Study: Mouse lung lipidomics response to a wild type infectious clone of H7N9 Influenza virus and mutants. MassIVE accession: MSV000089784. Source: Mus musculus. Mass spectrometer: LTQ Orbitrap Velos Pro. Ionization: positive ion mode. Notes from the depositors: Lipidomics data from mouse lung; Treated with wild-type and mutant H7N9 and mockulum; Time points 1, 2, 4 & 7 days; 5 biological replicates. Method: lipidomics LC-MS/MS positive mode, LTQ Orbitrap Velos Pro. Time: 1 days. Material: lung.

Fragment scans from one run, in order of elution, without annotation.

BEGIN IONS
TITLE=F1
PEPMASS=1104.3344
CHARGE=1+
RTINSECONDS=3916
163.0604 5
212.0932 3
237.0789 100
238.0797 30
239.0751 30
240.0793 5
311.0962 4
END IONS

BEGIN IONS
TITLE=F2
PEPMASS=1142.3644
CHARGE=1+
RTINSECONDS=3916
351.3851 63
395.3714 33
445.2269 29
449.2133 20
523.4071 28
542.5157 36
561.3134 27
719.4178 23
773.8282 42
780.5056 24
797.8872 30
831.1653 21
846.2280 57
872.2273 35
897.6760 19
901.6810 19
914.0240 43
934.6671 52
953.5304 83
978.9714 50
990.4937 18
1001.9906 19
1022.1960 37
1025.9539 44
1028.9012 37
1030.8715 24
1056.2029 47
1059.0573 22
1072.0437 50
1080.1211 29
1082.9340 46
1085.0240 50
1093.6489 41
1101.1162 37
1125.0763 61
1126.0325 100
END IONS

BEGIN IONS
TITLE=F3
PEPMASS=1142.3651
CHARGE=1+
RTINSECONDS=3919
309.8700 16
445.4373 17
513.6207 20
530.7498 25
631.4492 17
636.0139 22
686.9296 24
770.9475 16
784.3530 24
827.2052 23
836.7302 20
838.7959 35
839.7705 20
841.8827 15
940.8126 16
948.8273 24
963.4569 18
1001.8586 28
1006.7645 15
1010.1909 16
1024.9508 36
1029.0438 16
1082.1931 26
1083.2020 38
1086.7972 29
1096.1243 16
1097.5126 40
1098.3068 16
1099.2823 19
1111.9888 18
1112.8700 15
1113.9463 16
1115.0842 17
1124.0962 100
1124.9912 67
1126.4525 41
END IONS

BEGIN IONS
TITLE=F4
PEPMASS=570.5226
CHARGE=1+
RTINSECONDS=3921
253.3022 6
283.1706 5
307.3188 3
311.2970 4
325.2931 3
329.4090 3
337.2812 5
367.3439 4
368.3222 3
371.2676 16
384.3146 3
385.3280 5
397.3040 3
407.4863 3
435.3037 4
449.5286 4
451.9536 3
453.3538 6
465.4381 3
468.3707 5
471.5031 3
479.4928 3
489.4588 12
507.3597 39
509.5216 7
510.4109 9
512.3344 4
513.3959 4
514.5239 3
522.5151 4
525.4778 40
526.3408 4
534.6069 6
535.5724 7
552.5219 35
553.4545 100
END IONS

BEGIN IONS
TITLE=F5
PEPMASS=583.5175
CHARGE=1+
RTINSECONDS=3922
211.1354 7
235.1484 14
253.2098 6
267.2593 29
269.2805 9
283.2389 7
285.2722 40
299.2480 13
309.2433 9
327.3001 31
337.2956 7
353.3465 8
369.2510 6
372.1206 8
379.3348 9
393.3919 10
437.4748 7
451.4352 6
452.3146 12
469.4444 10
482.5007 9
495.4305 10
497.4971 6
502.5668 18
509.3421 11
520.5009 32
523.4937 39
525.4739 14
527.3593 8
537.5512 7
538.5662 27
541.6199 15
549.2842 11
565.4677 100
566.4786 44
574.2746 10
END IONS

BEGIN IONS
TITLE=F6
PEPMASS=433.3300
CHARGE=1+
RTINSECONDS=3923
85.1012 29
99.0821 13
127.0420 53
141.0612 65
148.9341 18
208.9228 4
210.8777 4
275.0690 100
289.0750 92
293.0986 26
307.1558 26
318.9091 6
320.9031 49
322.8616 31
344.0521 4
345.0480 13
370.2246 3
415.3272 15
416.2927 5
END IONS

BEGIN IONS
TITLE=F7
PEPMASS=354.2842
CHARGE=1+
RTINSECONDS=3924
103.0449 100
175.0661 72
266.9836 8
336.4173 9
337.2364 33
END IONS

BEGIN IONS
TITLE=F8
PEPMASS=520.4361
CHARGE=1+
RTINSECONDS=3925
457.3425 4
475.3449 100
476.1263 4
501.5237 5
502.4661 21
503.3819 12
504.2083 4
END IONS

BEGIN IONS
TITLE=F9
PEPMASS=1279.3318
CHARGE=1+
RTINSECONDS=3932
267.3086 5
267.9898 12
280.9481 4
282.1144 12
324.9959 8
326.0806 15
327.1591 15
328.9075 8
341.1143 13
341.8994 12
355.1187 100
356.0606 33
357.0989 26
371.1699 56
372.0882 14
373.2388 3
429.0746 13
430.1668 13
431.1396 9
445.1204 13
446.0757 55
447.0300 11
505.3034 25
519.1245 4
521.0648 3
696.5903 7
827.9901 5
908.3472 7
934.6196 4
1175.6195 6
1221.0649 26
1221.8699 16
1227.3047 16
1247.8423 8
END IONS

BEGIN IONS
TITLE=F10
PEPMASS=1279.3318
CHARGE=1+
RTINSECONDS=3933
267.1291 9
268.0002 5
324.9805 43
326.1431 8
327.0483 26
328.0453 7
341.0846 50
342.1093 20
355.1079 100
356.1779 55
359.3015 8
371.0840 61
372.3321 16
416.1583 8
429.2449 90
430.1300 59
445.3324 81
446.2237 16
458.5341 5
503.1656 38
519.2991 16
520.1573 13
597.4603 9
619.1609 6
628.7131 8
701.7605 12
811.9117 6
858.6249 7
964.4153 5
966.8135 5
1020.4148 6
1074.1597 9
1160.0742 10
1166.2161 13
1230.6559 9
1261.3563 10
END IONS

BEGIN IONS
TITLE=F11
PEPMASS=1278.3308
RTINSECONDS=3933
266.9788 11
281.1039 25
325.0107 27
326.9104 8
329.1716 5
341.0515 79
341.8475 7
355.0251 100
369.8021 6
371.1215 78
415.0637 9
429.0698 98
445.1746 75
503.1352 28
519.2732 36
565.4198 6
653.8107 5
733.6245 8
763.5414 5
789.5562 7
811.8647 5
815.4053 11
839.7180 7
901.2887 5
905.1927 5
966.2351 9
1002.0468 5
1038.2549 7
1053.2191 8
1161.0216 5
1216.1815 4
1220.3142 5
1224.3414 6
1227.7705 5
1260.1959 58
1261.3013 7
END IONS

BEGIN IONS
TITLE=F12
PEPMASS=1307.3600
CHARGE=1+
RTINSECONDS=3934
267.0828 41
281.0560 37
325.0219 33
341.0869 87
354.9742 69
356.0754 28
371.0985 100
430.2051 47
432.3000 17
445.1432 47
446.1620 39
503.4257 39
581.4452 47
677.3627 23
725.8928 18
782.6132 27
810.1157 42
824.7881 19
863.7723 22
946.0320 31
948.9277 27
983.9680 41
985.1997 22
1040.1515 26
1056.0653 21
1089.1283 19
1113.6321 17
1127.3989 20
1155.2357 33
1162.6520 37
1171.7495 28
1173.2222 17
1245.9929 19
1273.4607 23
1276.4731 56
1289.2828 88
END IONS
